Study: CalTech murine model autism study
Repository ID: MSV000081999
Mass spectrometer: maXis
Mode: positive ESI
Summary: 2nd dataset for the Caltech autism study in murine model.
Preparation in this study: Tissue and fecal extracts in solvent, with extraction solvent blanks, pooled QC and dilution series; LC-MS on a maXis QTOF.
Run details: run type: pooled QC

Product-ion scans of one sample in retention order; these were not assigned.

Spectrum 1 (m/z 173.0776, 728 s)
strong (>30%): 173.077
medium (5-30%): 114.055 130.029 130.060 133.074 133.927
weak (<5%): 92.040 117.962

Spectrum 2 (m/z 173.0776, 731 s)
strong (>30%): 173.078
medium (5-30%): 130.060

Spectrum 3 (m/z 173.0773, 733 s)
strong (>30%): 173.078
medium (5-30%): 105.006 115.054 130.059

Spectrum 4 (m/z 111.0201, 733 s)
strong (>30%): 88.000 96.997 97.010 98.006 106.013 109.020
medium (5-30%): 92.947 100.008 100.949 101.008 106.052 109.077

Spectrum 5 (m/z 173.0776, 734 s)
strong (>30%): 173.079
medium (5-30%): 130.062
weak (<5%): 128.067

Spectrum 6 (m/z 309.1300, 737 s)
strong (>30%): 309.129
medium (5-30%): 82.941 125.021 132.042 142.946 167.922 173.087 185.887 267.066 269.865 270.282 282.830 294.206 303.947 307.181

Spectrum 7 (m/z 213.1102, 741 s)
strong (>30%): 213.113
medium (5-30%): 130.080 172.984 196.088 198.098

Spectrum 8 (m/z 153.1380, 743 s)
strong (>30%): 153.136
medium (5-30%): 97.053 101.006 110.069 111.018 112.097 136.076 137.077
weak (<5%): 124.088

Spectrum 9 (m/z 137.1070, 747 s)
strong (>30%): 137.105
medium (5-30%): 79.021 95.058 108.065 109.072 117.963 119.062 130.921
weak (<5%): 104.140

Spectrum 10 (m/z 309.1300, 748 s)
strong (>30%): 309.131
medium (5-30%): 80.949 82.943 130.048 142.158 163.068 184.002 240.887 248.012 267.062 274.078 284.298 305.990 307.152
weak (<5%): 184.884

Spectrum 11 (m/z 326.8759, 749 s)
strong (>30%): 90.976 158.964 261.893 279.909
medium (5-30%): 162.050 184.888 187.059 190.898 192.870 201.886 210.880 243.881 251.905 254.904 257.895 260.027 260.959 263.889 267.048 267.149 280.902 282.905 284.880 284.913 286.902 287.193 325.143 325.202

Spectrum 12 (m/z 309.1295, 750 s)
strong (>30%): 309.131
medium (5-30%): 80.949 145.019 242.845 282.865 283.908 288.109 291.062 291.268 307.119 307.227
weak (<5%): 268.991

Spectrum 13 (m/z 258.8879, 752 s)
strong (>30%): 90.976
medium (5-30%): 122.987 145.075 160.105 163.111 170.991 187.071 188.973 190.024 212.105 216.070 217.130 218.091 251.915 257.111 257.140

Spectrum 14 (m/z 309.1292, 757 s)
strong (>30%): 309.129
medium (5-30%): 82.943 90.977 148.938 157.009 168.971 196.052 207.137 238.906 245.927 259.906 263.088 268.995 269.140 307.103 307.142 307.198
weak (<5%): 156.080 245.068

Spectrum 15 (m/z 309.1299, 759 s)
strong (>30%): 309.130
medium (5-30%): 126.971 128.000 172.064 227.135 229.043 239.130 250.170 254.067 256.075 261.069 264.096 266.111 268.129 269.019 270.284 288.105 292.095
weak (<5%): 240.890 242.837 249.204 288.052 307.229 307.277

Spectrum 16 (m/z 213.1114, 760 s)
strong (>30%): 213.113
medium (5-30%): 86.055 125.054 130.085 142.993 172.070 173.091 185.108

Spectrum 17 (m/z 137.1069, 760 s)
strong (>30%): 137.105
medium (5-30%): 79.020 80.946 81.059 116.970 117.959 118.968

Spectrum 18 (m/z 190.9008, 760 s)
strong (>30%): 80.943 104.008 134.080 158.043 161.081 175.084 176.105
medium (5-30%): 149.075

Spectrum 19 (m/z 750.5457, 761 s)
strong (>30%): 184.073 361.269 385.271 387.286 748.522 750.550
medium (5-30%): 93.071 95.083 148.998 164.005 292.300 364.258 390.267 485.317 579.517 605.544 606.504 606.551 608.507 609.524 610.530 671.345 703.468 704.486 709.385 746.610 747.545 747.616

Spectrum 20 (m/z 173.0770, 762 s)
strong (>30%): 173.078
medium (5-30%): 130.059
weak (<5%): 131.080 150.975 151.940

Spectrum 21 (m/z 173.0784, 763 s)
strong (>30%): 173.079
medium (5-30%): 93.057 130.061
weak (<5%): 113.069

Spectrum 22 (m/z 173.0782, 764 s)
strong (>30%): 173.078
medium (5-30%): 130.059
weak (<5%): 88.078 112.048 131.081 133.931

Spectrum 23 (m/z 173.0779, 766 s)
strong (>30%): 173.078
medium (5-30%): 130.059 133.930 158.078

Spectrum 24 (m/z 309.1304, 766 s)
strong (>30%): 309.132
medium (5-30%): 124.088 180.892 182.068 197.037 197.090 218.895 228.230 238.867 262.131 268.162 274.072 281.177 307.141
weak (<5%): 158.968 172.987

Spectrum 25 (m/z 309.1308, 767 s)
strong (>30%): 309.133
medium (5-30%): 87.976 90.977 95.083 107.965 124.089 133.926 151.038 158.961 185.884 203.117 206.776 218.895 240.891 243.937 250.088 257.031 266.886 269.013 274.091 288.110 305.280

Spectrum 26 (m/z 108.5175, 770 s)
strong (>30%): 91.966

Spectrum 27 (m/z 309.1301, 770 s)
strong (>30%): 309.132
medium (5-30%): 80.947 90.976 91.969 101.068 106.950 139.999 140.071 145.047 166.989 174.910 178.048 226.935 239.009 240.985 267.008 268.997 274.096 282.842 292.096 295.165
weak (<5%): 124.049 151.981 154.119 224.167 248.142 267.064 307.149

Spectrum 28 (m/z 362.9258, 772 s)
strong (>30%): 226.951
medium (5-30%): 80.951 90.978 158.965 166.972 184.891 187.090 199.988 227.959 238.896 254.900 265.087 294.938 295.070 296.873 305.099 322.901 347.186 361.150 361.249

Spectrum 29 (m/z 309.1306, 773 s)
strong (>30%): 309.130
medium (5-30%): 80.948 82.946 101.073 134.039 159.067 170.007 174.021 195.093 212.122 232.079 238.904 242.845 249.003 249.117 266.003 266.028 288.111 291.143 307.184
weak (<5%): 249.061 270.269

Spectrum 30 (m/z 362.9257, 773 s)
strong (>30%): 90.979 158.965 226.949 321.224 361.152
medium (5-30%): 107.960 132.999 219.034 220.871 252.875 279.937 295.152 309.137 346.155 361.352

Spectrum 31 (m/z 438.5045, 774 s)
strong (>30%): 438.504
medium (5-30%): 228.877
weak (<5%): 90.976 107.967 117.090 157.008 158.961 176.859 190.898 203.026 205.025 216.028 242.244 263.234 270.932 300.860 305.206 321.863 345.865 354.974 357.142 374.098 384.053 391.196 396.850 416.297 416.933 436.909

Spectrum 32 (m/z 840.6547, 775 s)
strong (>30%): 840.656
medium (5-30%): 282.278 652.537 655.568 664.620 682.634 683.638 838.543
weak (<5%): 184.071 264.269 265.259 342.307 502.331 542.621 590.396 616.089 651.532 653.592 769.483 801.034 801.952 812.024 836.516 836.708 837.512 837.662 838.372 838.632

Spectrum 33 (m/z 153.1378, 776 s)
strong (>30%): 153.137
medium (5-30%): 96.077 112.031 125.105
weak (<5%): 94.064 124.084

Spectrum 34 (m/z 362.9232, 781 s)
strong (>30%): 90.976 226.951
medium (5-30%): 158.968 184.896 200.122 216.921 222.089 227.770 228.084 262.055 264.114 279.124 301.122 311.988 337.982 361.056 361.173

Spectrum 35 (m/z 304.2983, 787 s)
strong (>30%): 304.296
medium (5-30%): 80.942 82.031 90.976 91.051 147.014 154.924 162.102 170.033 212.232 220.118 258.012 261.892 289.133
weak (<5%): 114.068 120.985 168.036 190.021 211.839 238.917 257.131 274.927 302.251 302.304

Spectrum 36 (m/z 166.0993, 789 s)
strong (>30%): 124.087 166.098
medium (5-30%): 123.090 125.074 125.090 148.082 149.035
weak (<5%): 110.060 120.074 139.096 150.067 150.099

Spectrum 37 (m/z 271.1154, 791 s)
strong (>30%): 184.887 271.114
medium (5-30%): 110.098 135.003 147.054 161.988 197.126 214.095 225.035 228.142 232.109 255.247 269.165
weak (<5%): 231.135

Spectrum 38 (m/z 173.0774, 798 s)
strong (>30%): 173.080
medium (5-30%): 90.973 107.966 130.060

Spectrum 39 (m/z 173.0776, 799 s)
strong (>30%): 173.077
medium (5-30%): 113.070 130.065 131.085
weak (<5%): 133.931

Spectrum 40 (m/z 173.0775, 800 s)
strong (>30%): 173.077
medium (5-30%): 101.108 130.060 147.094
weak (<5%): 157.065

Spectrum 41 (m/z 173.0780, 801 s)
strong (>30%): 173.077
medium (5-30%): 87.978 130.061 157.084

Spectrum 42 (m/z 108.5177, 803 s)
strong (>30%): 88.004 98.950

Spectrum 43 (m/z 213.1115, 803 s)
strong (>30%): 213.110
medium (5-30%): 130.086 146.074 159.091 170.072 171.102 173.094 174.117 185.093 206.766
weak (<5%): 154.054

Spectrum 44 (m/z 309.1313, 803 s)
strong (>30%): 309.130
medium (5-30%): 90.966 106.950 121.062 140.972 142.891 172.915 209.163 211.000 216.885 240.963 242.924 250.141 256.908 270.286 274.086 280.125 307.110 307.187
weak (<5%): 124.078 254.043

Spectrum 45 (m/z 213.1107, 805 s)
strong (>30%): 213.111
medium (5-30%): 97.098 130.061 130.088 131.091 152.891 154.124 169.942 173.087 197.095
weak (<5%): 126.012

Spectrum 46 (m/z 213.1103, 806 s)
strong (>30%): 213.111
medium (5-30%): 97.096 112.077 130.087 135.114 157.104 172.062 172.980 173.097 197.092 198.092

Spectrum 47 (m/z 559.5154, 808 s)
strong (>30%): 559.514
medium (5-30%): 226.949
weak (<5%): 90.977 124.074 132.986 141.105 158.964 195.084 207.205 216.926 218.920 235.152 284.806 312.900 327.008 327.876 338.238 362.925 369.223 388.982 420.957 473.276 488.783 488.952 518.971 553.645 557.032 557.533

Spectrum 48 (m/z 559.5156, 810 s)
strong (>30%): 559.517
medium (5-30%): 226.950
weak (<5%): 80.949 132.987 158.953 160.950 162.987 168.015 185.975 195.117 202.992 216.878 240.889 252.945 262.913 284.952 290.941 352.911 381.027 392.699 420.875 422.970 423.170 466.893 521.034 555.855 557.386 557.501

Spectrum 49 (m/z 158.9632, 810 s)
strong (>30%): 90.976
weak (<5%): 121.089 135.974 158.963

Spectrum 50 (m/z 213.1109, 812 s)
strong (>30%): 213.113
medium (5-30%): 130.087
weak (<5%): 195.076 197.053 197.109

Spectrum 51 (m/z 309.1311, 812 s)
strong (>30%): 309.133
medium (5-30%): 145.975 160.012 166.046 166.094 172.980 172.997 184.202 210.963 240.900 253.107 269.151 288.118 307.119
weak (<5%): 267.041
